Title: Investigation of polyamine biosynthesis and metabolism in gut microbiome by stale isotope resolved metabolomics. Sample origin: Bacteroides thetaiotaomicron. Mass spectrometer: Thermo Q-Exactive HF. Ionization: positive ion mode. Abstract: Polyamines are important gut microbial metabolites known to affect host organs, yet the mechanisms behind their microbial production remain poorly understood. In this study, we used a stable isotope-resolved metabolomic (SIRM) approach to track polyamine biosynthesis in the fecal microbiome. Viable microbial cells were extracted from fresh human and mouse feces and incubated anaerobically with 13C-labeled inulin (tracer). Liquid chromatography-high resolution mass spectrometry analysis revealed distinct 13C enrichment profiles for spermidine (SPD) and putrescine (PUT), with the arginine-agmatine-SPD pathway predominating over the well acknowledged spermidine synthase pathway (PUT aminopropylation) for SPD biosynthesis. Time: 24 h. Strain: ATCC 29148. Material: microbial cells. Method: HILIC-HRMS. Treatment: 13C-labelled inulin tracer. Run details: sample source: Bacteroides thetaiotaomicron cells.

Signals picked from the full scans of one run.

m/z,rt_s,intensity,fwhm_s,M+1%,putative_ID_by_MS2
97.0764,33,1.1e7,2,4,C5H9N2+
124.0871,33,8.0e6,3,5,C6H10N3+
83.0609,33,6.3e6,2,-,
136.0869,33,5.9e6,2,-,
109.0763,33,5.2e6,2,-,
123.0918,33,4.4e6,2,-,
122.0715,33,4.4e6,2,-,
150.1026,33,4.1e6,2,-,
70.0657,33,3.8e6,2,-,
95.0608,33,3.7e6,2,-,
88.0762,33,2.6e7,2,5,
87.0922,33,1.6e7,3,4,
112.0872,33,1.4e7,3,5,
126.1027,33,1.3e7,2,5,
73.0767,33,9.7e6,2,-,
98.0717,33,9.5e6,3,4,
101.1077,33,9.2e6,2,-,
153.1136,33,6.9e6,2,8,
167.1292,33,6.4e6,2,9,
99.0921,33,6.4e6,2,-,
165.1136,33,6.3e6,3,8,C8H13N4+
85.0766,33,6.2e6,2,5,
125.1075,33,5.6e6,3,6,
154.1339,33,5.5e6,2,11,
152.1182,33,5.3e6,2,8,
151.0980,33,5.0e6,5,7,C7H11N4+
179.1292,33,5.0e6,3,10,
181.1449,33,4.2e6,2,-,
128.1184,33,4.1e6,2,-,
139.0979,33,4.0e6,3,9,
114.1029,33,4.0e6,2,-,
127.0868,33,3.8e6,3,7,
127.1231,33,3.7e6,2,-,
193.1449,33,3.6e6,3,10,
72.0815,33,3.3e6,3,-,
115.0869,33,3.2e6,3,-,
84.0562,33,3.1e6,5,-,
129.1024,33,3.1e6,2,-,
166.1339,33,3.0e6,2,-,
155.1292,33,3.0e6,3,-,
141.1135,33,2.9e6,3,-,
156.1133,33,2.8e6,3,-,
206.1402,33,2.8e6,3,-,
111.0921,34,3.0e7,3,7,C6H11N2+
113.1077,34,1.3e7,4,8,
115.1233,34,1.2e7,3,7,C6H15N2+
139.1231,34,6.4e6,3,10,
74.0607,34,3.6e6,5,-,
154.0976,34,3.2e6,5,7,
142.0976,34,2.8e6,4,-,C6H12N3O+
74.0971,34,1.2e7,4,4,
128.9537,34,7.2e6,2,-,
131.1181,34,4.1e6,3,6,
132.1021,34,3.3e6,4,-,
88.0763,35,2.7e7,4,-,
100.0762,36,2.5e7,5,6,
100.0762,45,1.9e7,27,-,
102.1282,51,4.8e6,17,-,
88.0763,54,1.3e7,4,-,
88.0763,61,1.4e7,5,-,
88.0763,62,1.3e7,4,-,
88.0763,72,1.2e7,5,-,
100.0762,74,1.5e7,3,-,
100.0762,76,1.6e7,6,-,
88.0763,76,1.2e7,8,-,
102.1282,76,5.5e6,71,-,C6H16N+
383.3997,77,1.6e7,81,-,
100.0762,83,1.5e7,33,-,
163.1330,83,4.7e6,83,-,
384.4032,84,4.2e6,80,-,
88.0763,85,1.1e7,3,-,
88.0763,88,1.2e7,2,-,
294.8612,103,3.4e6,15,51,
357.2146,104,6.2e6,15,-,
389.2539,104,4.3e6,13,77,
332.8717,104,3.1e6,12,59,
427.2646,105,3.7e6,13,81,
441.7881,105,3.1e6,14,50,
338.3418,107,4.0e7,31,24,C22H44NO+
300.1989,107,8.3e6,22,8,
431.3846,107,5.4e6,26,25,
300.7006,112,2.8e6,22,4,
430.2438,113,6.9e6,21,25,
100.0762,120,1.2e7,32,-,
460.2696,120,1.1e7,17,31,C26H38NO6+
243.1831,120,6.5e6,14,29,
375.3219,120,3.3e6,21,22,
415.2116,121,5.9e6,15,26,
433.2417,121,3.5e6,15,-,
316.2121,123,3.0e7,10,19,
432.2381,123,1.1e7,15,-,
279.1593,123,8.9e6,18,-,
282.2793,123,8.4e6,21,20,
244.1910,127,1.1e7,6,14,C13H26NO3+
226.1803,127,7.1e6,11,14,
228.1960,127,7.1e6,12,13,
245.1862,127,6.8e6,6,11,
231.1706,130,6.9e6,9,13,
286.1764,131,3.4e6,7,15,C13H24N3O4+
229.1549,132,9.8e6,8,13,
219.1342,132,5.7e6,8,10,
243.1342,132,5.1e6,7,13,C11H19N2O4+
229.1186,132,5.0e6,7,11,
203.1393,132,4.3e6,8,12,
246.1451,132,3.4e6,9,12,C10H20N3O4+
261.1448,132,2.9e6,8,12,C11H21N2O5+
189.1236,133,1.1e7,8,9,
215.1393,133,9.5e6,10,-,C10H19N2O3+
175.1080,134,5.9e6,10,8,
244.1295,134,4.2e6,17,7,
247.1291,134,3.4e6,9,-,
230.1138,136,5.4e6,13,-,C9H16N3O4+
130.0501,139,1.1e7,4,-,
176.0919,139,7.6e6,13,8,C7H14NO4+
161.0922,139,4.6e6,10,8,C6H13N2O3+
187.1079,139,4.6e6,13,8,C8H15N2O3+
217.1185,139,3.2e6,14,10,
212.0953,140,1.2e7,28,12,C7H18NO4S+
130.0501,142,1.2e7,5,6,
100.0762,147,1.2e7,9,-,
118.0866,149,5.9e6,16,-,
104.0711,149,4.6e6,6,-,
384.4031,150,4.4e6,46,-,
102.1282,153,5.2e6,31,8,
104.0711,153,4.7e6,27,-,
118.0866,155,5.1e6,24,-,
327.3371,155,2.9e6,42,-,
100.0762,163,1.2e7,18,-,
383.3997,165,1.5e7,49,-,
355.3684,165,3.4e6,67,-,C22H47N2O+
376.3422,165,3.3e6,59,-,C21H46NO4+
431.3846,167,3.0e6,51,-,
381.2976,167,3.0e6,50,-,
374.3630,167,4.1e6,57,28,
460.2695,168,3.3e6,47,-,C26H38NO6+
282.2793,171,1.7e7,55,20,
256.2636,171,5.7e6,54,-,
415.2116,173,2.8e6,47,-,
228.1960,175,7.1e6,55,16,C13H26NO2+
284.2949,175,5.5e6,59,20,
102.1282,175,4.3e6,29,-,C6H16N+
338.3417,176,7.0e7,76,24,C22H44NO+
330.3367,176,1.8e7,58,-,C20H44NO2+
358.3680,176,6.4e6,61,24,C22H48NO2+
279.1592,176,6.0e6,55,21,
432.2381,176,5.0e6,46,27,
336.3261,176,3.2e6,60,-,C22H41NO [M+H]+
331.3402,183,3.9e6,59,-,
226.1803,183,3.9e6,60,15,C13H24NO2+
302.3055,183,1.1e7,68,-,C18H40NO2+
130.0501,184,2.8e6,37,-,
88.0763,186,8.0e6,5,-,
172.1333,186,3.0e6,54,-,C9H18NO2+
318.3004,189,4.4e6,69,-,
118.0866,213,3.6e6,2,-,
100.0762,216,1.3e7,46,-,
102.1282,216,4.0e6,22,-,
132.1021,217,1.9e7,28,7,
235.1191,217,8.7e6,58,12,C11H15N4O2+
118.0866,217,4.2e6,4,-,
102.1282,222,3.8e6,3,-,
100.0762,229,1.7e7,11,-,
88.0763,229,1.5e7,5,5,
274.2741,230,1.8e7,82,17,
163.1330,230,1.2e7,24,10,
88.0763,234,1.5e7,6,-,
246.2429,234,4.5e6,22,17,C14H32NO2+
88.0763,239,1.5e7,7,-,
114.0917,239,4.2e6,19,7,C6H12NO+
100.0762,240,1.8e7,19,-,
221.1699,240,5.3e6,13,-,
218.2116,242,1.3e7,11,-,
273.1891,242,3.7e6,10,-,
272.1857,244,2.4e7,10,-,C14H26NO4+
246.2066,245,5.7e6,9,14,
217.1549,245,3.0e6,5,10,C10H21N2O3+
248.2221,245,5.2e7,7,14,C13H30NO3+
202.1803,246,6.8e7,5,12,
189.1235,246,2.6e7,7,9,
219.1341,246,1.1e7,7,11,
203.1392,246,6.6e6,5,11,
60.0452,246,6.0e6,3,-,
233.1498,246,3.1e6,6,10,
235.1191,247,4.8e7,6,12,
215.1392,247,2.8e7,5,11,
229.1549,247,2.0e7,6,12,
175.1079,247,1.5e7,10,8,
118.0866,247,8.3e6,5,6,
260.1607,247,4.1e6,7,13,
263.1391,247,3.2e6,5,14,
251.1504,247,1.1e7,6,14,
212.1032,248,1.3e7,8,10,
262.1188,248,9.1e6,8,15,C13H16N3O3+
237.1347,248,8.3e6,7,13,
246.1451,248,6.3e6,9,11,C10H20N3O4+
286.1763,248,5.9e6,6,15,C13H24N3O4+
269.1610,248,3.8e6,7,13,
276.1345,248,3.6e6,6,18,
343.1978,248,3.3e6,7,17,C15H27N4O5+
255.1453,248,3.2e6,9,13,
272.1607,249,4.6e6,7,13,
166.0864,250,1.0e8,16,10,C9H12NO2+
120.0811,250,1.5e7,8,-,C8H10N+
100.0762,250,1.2e7,2,-,
294.1548,250,4.3e6,10,14,
328.1393,250,3.1e6,10,19,
205.1185,250,2.8e6,11,11,C8H17N2O4+
100.0762,252,1.1e7,3,-,
120.0811,255,1.2e7,10,9,C8H10N+
161.0922,256,7.2e6,12,6,C6H13N2O3+
187.1079,256,4.5e6,17,10,
86.0970,257,3.5e6,16,-,
244.1294,259,3.5e6,13,-,C10H18N3O4+
217.1185,259,4.4e6,47,-,C9H17N2O4+
130.0501,262,1.8e7,13,5,
86.0970,263,3.9e6,8,-,
132.1021,265,3.2e7,43,7,C6H14NO2+
102.1282,269,3.0e6,18,-,C6H16N+
86.0971,272,3.6e6,3,-,
114.0666,272,3.4e6,7,-,
86.0970,274,3.4e6,5,-,
102.1282,275,3.0e6,8,7,
268.1041,277,2.8e7,13,12,
120.0811,279,5.2e6,4,-,C8H10N+
86.0970,279,3.4e6,6,-,
338.3417,280,2.9e7,91,25,C22H44NO+
120.0810,282,5.3e6,3,-,C8H10N+
86.0970,282,3.4e6,4,-,
120.0811,284,5.4e6,5,-,C8H10N+
114.0665,284,1.3e7,7,-,
86.0970,285,3.3e6,6,-,
209.1033,290,5.9e7,15,10,C9H13N4O2+
136.0619,290,2.5e7,12,6,C5H6N5+
100.0762,290,1.2e7,43,-,
86.0970,293,3.4e6,4,-,
102.1282,294,2.9e6,13,-,
120.0811,295,6.7e6,3,-,C8H10N+
114.0665,295,7.3e7,6,-,
115.0700,297,4.7e6,6,3,
100.0761,298,1.1e7,6,-,
130.0501,298,5.0e6,22,-,
102.1282,298,2.8e6,17,-,C6H16N+
451.4007,301,4.9e6,14,-,
114.0665,301,1.3e8,12,-,
227.1252,301,7.5e6,11,8,C8H15N6O2+
120.0811,302,7.4e6,6,-,C8H10N+
115.0699,303,6.1e6,11,-,
86.0972,303,3.1e6,4,-,
100.0762,304,1.1e7,12,-,
120.0811,309,1.4e7,8,-,C8H10N+
86.0970,313,4.3e6,12,-,
120.0810,314,1.9e7,5,-,C8H10N+
161.0922,316,2.8e6,33,-,C6H13N2O3+
137.0459,316,2.8e6,4,-,
166.0862,319,1.9e8,23,-,
503.4208,319,4.5e6,25,-,C31H55N2O3+
167.0897,321,2.1e7,21,3,
137.0459,322,2.5e7,4,-,
120.0810,324,2.7e7,5,-,
114.0665,324,4.3e6,10,-,
137.0459,329,6.9e7,15,6,
302.1248,329,1.6e7,12,16,C14H16N5O3+
88.0763,329,8.4e6,277,5,
187.1078,329,6.2e6,28,10,C8H15N2O3+
230.1137,329,5.7e6,83,-,C9H16N3O4+
118.0865,329,3.2e6,7,-,
115.0869,331,3.3e6,3,-,C5H11N2O+
268.1404,334,8.1e6,19,13,
244.1293,336,9.8e6,13,11,C10H18N3O4+
176.0919,336,6.2e6,38,-,C7H13NO4 [M+H]+
251.1252,336,3.9e6,10,11,
212.1030,336,3.3e6,9,9,
280.1392,338,2.9e6,14,-,C11H22NO7+
132.1020,339,9.2e7,18,-,C6H14NO2+
115.0869,341,3.8e7,11,6,C5H11N2O+
195.0878,341,1.4e7,15,9,C8H11N4O2+
118.0866,341,5.4e6,12,-,
301.1508,341,5.0e6,9,13,C12H21N4O5+
118.0866,345,5.3e6,9,-,
86.0970,347,2.6e7,8,-,
86.0970,351,4.1e7,3,5,
132.1019,353,4.1e8,18,8,
147.0765,353,6.1e6,35,-,C5H11N2O3+
227.1140,353,5.3e6,21,12,
86.0970,354,5.0e7,4,6,
100.0762,358,9.1e6,5,-,
118.0866,358,5.7e6,6,-,
469.4366,362,8.2e6,44,-,
173.0923,363,3.2e6,47,8,C7H12N2O3 [M+H]+
100.0762,364,1.0e7,11,-,
86.0971,365,2.5e7,2,-,
133.0319,369,5.7e6,4,-,
150.0584,371,6.6e7,5,-,
118.0866,371,1.5e7,11,-,
118.0866,373,2.1e7,3,-,
133.0319,373,1.1e7,4,-,
100.0762,373,1.1e7,4,-,
86.0970,374,3.1e7,3,-,
150.0584,375,1.1e8,4,-,
184.0640,376,6.7e6,16,6,
104.0533,377,4.0e6,8,5,C4H10NS+
150.0584,378,1.3e8,13,6,
133.0319,378,1.3e7,9,-,
104.0533,380,3.4e6,9,-,C4H10NS+
118.0866,382,2.4e7,8,6,
112.0509,384,6.7e6,10,-,
225.0984,385,1.4e7,15,9,C9H13N4O3+
132.1021,387,6.1e7,7,-,C6H14NO2+
133.0320,387,7.0e6,7,-,
166.0865,390,3.1e6,4,9,
244.1294,391,7.6e6,44,-,C10H18N3O4+
102.1282,391,3.2e6,11,-,C6H16N+
86.0970,392,6.5e6,3,-,
129.1025,397,8.4e6,11,7,
102.1282,397,3.1e6,8,-,C6H16N+
188.0708,400,1.7e7,16,12,
100.0762,400,1.1e7,33,-,
205.0973,401,6.7e7,16,12,C11H13N2O2+
159.0918,401,3.5e6,13,13,C10H11N2+
138.0551,405,6.8e6,16,-,C7H8NO2+
339.3454,407,7.2e6,73,12,
72.0815,411,4.9e6,15,-,
102.1282,417,3.5e6,24,-,
72.0815,418,6.0e6,8,-,
116.0710,420,7.0e6,19,-,C5H10NO2+
72.0815,421,9.1e6,3,-,
148.0969,421,4.1e6,16,7,C6H14NO3+
72.0814,423,6.5e6,2,-,
244.0930,427,3.1e6,12,-,
72.0815,428,1.5e7,6,-,
118.0865,429,1.5e8,10,-,
72.0815,430,2.0e7,2,5,
72.0815,432,2.1e7,3,-,
118.0865,433,2.2e8,9,0,
72.0815,433,2.3e7,5,-,
119.0899,433,1.4e7,10,2,
455.4209,433,6.4e6,29,-,
130.0865,442,1.4e7,14,6,C6H12NO2+
288.2031,442,4.4e6,21,-,
116.0709,445,8.2e7,6,-,C5H10NO2+
152.0568,445,2.5e7,12,-,C5H6N5O+
117.0743,447,9.3e6,5,-,
72.0815,448,3.4e6,4,-,
267.1201,452,3.6e6,12,10,
100.0762,453,1.1e7,7,-,
163.1330,453,3.0e6,106,-,
116.0708,461,3.8e8,18,7,
100.0762,461,1.0e7,3,-,
121.0877,461,6.6e6,16,-,
70.0659,461,6.3e6,13,4,
102.1282,461,4.5e6,8,-,
130.1592,461,4.3e6,24,-,
231.1341,461,3.4e6,11,14,C10H19N2O4+
189.1235,461,3.1e6,19,10,
453.4052,462,5.0e6,20,26,
100.0763,463,9.1e6,4,-,
118.0866,465,7.1e6,8,-,
117.0745,470,1.0e7,4,-,
165.0548,470,5.1e6,15,-,
182.0813,473,6.1e7,16,10,
166.0534,473,1.2e7,17,6,
136.0758,473,3.3e6,16,-,C8H10NO+
158.0925,473,1.0e7,6,-,
158.0925,476,1.0e7,4,7,
260.1970,481,1.0e7,16,13,H-Lys-Leu-OH; C12H25N3O3 [M+H]+
213.0984,481,3.3e6,24,-,
162.1126,484,4.7e7,16,8,C7H16NO3+
100.0762,484,1.1e7,26,-,
104.0711,484,3.1e6,4,-,
288.2032,489,4.9e6,17,-,
256.0817,490,3.4e6,12,13,C11H14NO6+
175.1079,492,4.0e7,18,8,
104.0711,497,4.2e6,12,-,
274.1875,498,5.8e6,14,11,
246.1814,501,1.0e7,14,12,C11H24N3O3+
104.0711,501,4.7e6,4,5,
104.0711,506,4.4e6,7,-,
118.0866,508,4.6e6,5,-,
321.1721,509,5.5e6,13,32,
118.0866,512,4.3e6,5,-,
100.0762,513,1.0e7,12,-,
168.0769,513,3.6e6,52,-,
122.0814,517,1.9e7,13,5,
118.0866,518,3.7e6,4,-,
100.0762,518,1.1e7,2,-,
104.0711,518,4.1e6,11,-,C4H10NO2+
100.0762,520,1.0e7,4,-,
118.0866,521,3.7e6,7,-,
156.0769,522,6.0e6,12,-,C6H9N3O2 [M+H]+
104.0711,522,3.7e6,8,-,C4H10NO2+
212.0953,523,1.6e7,111,-,C7H18NO4S+
156.0770,524,8.2e6,2,-,C6H9N3O2 [M+H]+
120.0658,525,6.2e7,8,-,C4H10NO3+
102.0554,525,6.5e6,9,5,
252.1080,526,3.0e6,19,-,C9H18NO7+
120.0658,528,7.4e7,9,0,C4H10NO3+
102.0555,528,7.3e6,10,-,
121.0692,528,3.5e6,16,3,
74.0608,529,2.9e6,4,4,
246.1815,532,1.3e7,13,-,C11H24N3O3+
